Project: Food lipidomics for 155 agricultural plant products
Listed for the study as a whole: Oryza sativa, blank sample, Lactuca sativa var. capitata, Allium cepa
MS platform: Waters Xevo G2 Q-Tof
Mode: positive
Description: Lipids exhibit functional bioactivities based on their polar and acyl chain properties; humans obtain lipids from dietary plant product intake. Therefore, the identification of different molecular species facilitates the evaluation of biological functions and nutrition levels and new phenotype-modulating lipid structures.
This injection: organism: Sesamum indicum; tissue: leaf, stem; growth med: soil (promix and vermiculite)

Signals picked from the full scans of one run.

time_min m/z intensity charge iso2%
5.88 802.6279 2.1e3 1 -
5.88 706.6289 1.6e3 - -
5.91 517.2953 3.5e3 - -
5.91 429.3724 2.1e3 1 -
5.94 696.6486 4.0e4 1 13
5.94 666.6362 2.9e4 - -
5.94 868.6812 2.8e3 1 -
5.94 800.6417 2.6e3 - -
5.97 856.6984 8.5e4 1 20
5.97 798.6369 1.0e4 - -
5.97 553.4333 2.0e3 - -
5.99 886.7319 6.0e3 1 -
6.01 818.6831 4.6e4 1 19
6.01 901.5769 6.8e3 1 -
6.01 383.3670 6.1e3 - -
6.01 814.6566 4.7e3 - -
6.01 401.2893 3.7e3 - -
6.03 830.6782 2.6e4 1 -
6.03 828.6439 2.3e4 1 -
6.03 667.6051 2.9e3 - -
6.03 844.6776 2.7e3 - -
6.03 747.6108 2.7e3 - -
6.03 395.3699 1.7e3 - -
6.09 870.5441 2.2e3 - -
6.10 871.5696 1.3e6 1 18
6.10 872.9142 5.4e3 - -
6.13 668.6525 1.6e4 1 -
6.13 698.6628 1.4e4 1 10
6.16 747.6032 4.1e3 - -
6.16 845.6925 2.9e3 1 -
6.16 591.5362 2.4e3 - -
6.20 832.6992 1.2e5 1 18
6.20 710.6624 3.1e4 1 -
6.20 782.6445 1.0e4 1 15
6.20 398.3853 5.9e3 - -
6.20 569.4323 5.5e3 1 -
6.20 401.2906 5.3e3 - -
6.20 568.4253 3.5e3 - -
6.20 681.6560 2.3e3 - -
6.23 397.3834 9.2e3 - -
6.23 978.7682 1.7e3 1 -
6.27 854.6633 3.3e3 1 -
6.27 758.5671 1.7e3 - -
6.30 858.7154 3.9e4 1 20
6.30 842.6611 7.1e3 1 -
6.30 870.6948 3.6e3 1 -
6.30 680.6164 1.9e3 - -
6.35 931.5939 7.4e3 1 13
6.35 682.6678 6.3e3 1 -
6.35 1030.7973 4.7e3 1 26
6.35 830.6637 4.2e3 1 -
6.38 712.6795 2.8e4 1 13
6.40 884.7279 2.4e3 - -
6.42 694.6676 4.5e3 1 -
6.42 724.6812 3.1e3 1 -
6.44 553.4385 3.9e4 1 8
6.44 552.4317 1.1e4 - -
6.45 784.6576 3.1e3 - -
6.49 846.7159 4.6e3 1 18
6.51 1462.9898 3.3e3 - -
6.52 1462.9681 3.1e3 1 28
6.52 858.6996 2.6e3 - -
6.54 856.6775 5.1e3 1 -
6.54 749.6247 4.7e3 1 18
6.54 780.6273 2.8e3 1 -
6.55 749.6170 4.3e3 1 20
6.58 547.5074 8.7e3 1 8
6.59 726.6943 2.5e3 1 -
6.60 696.6848 6.9e3 1 14
6.61 783.6428 2.1e3 - -
6.64 860.7311 1.6e4 1 21
6.64 566.4472 7.3e3 1 -
6.64 738.6920 2.6e3 1 21
6.66 397.3837 1.8e3 - -
6.69 887.7553 2.9e3 1 -
6.71 750.6274 1.6e3 - -
6.73 765.6190 2.2e3 1 23
6.75 1464.9918 3.3e3 1 57
6.77 870.6883 1.7e3 - -
6.78 740.7094 2.1e3 - -
6.82 749.6200 2.0e3 1 -
6.84 561.5229 5.7e3 1 11
6.85 796.6629 1.9e3 1 15
6.85 873.5784 2.6e3 - -
6.87 660.6326 2.3e3 - -
6.91 864.6309 7.0e3 1 25
6.93 702.5845 2.1e3 1 -
6.95 874.7489 3.8e3 1 -
6.96 1467.0147 2.6e3 - -
6.97 580.4635 6.2e3 1 11
6.98 886.7468 1.8e3 1 -
6.99 535.4300 1.4e4 1 -
7.00 884.7099 1.6e3 1 -
7.05 766.6542 4.3e3 1 -
7.05 857.5249 1.9e3 - -
7.07 941.6533 4.4e3 1 25
7.07 591.6069 2.7e3 - -
7.08 575.5402 1.6e4 1 9
7.08 1010.8252 1.6e3 1 27
7.10 888.7659 1.4e4 1 -
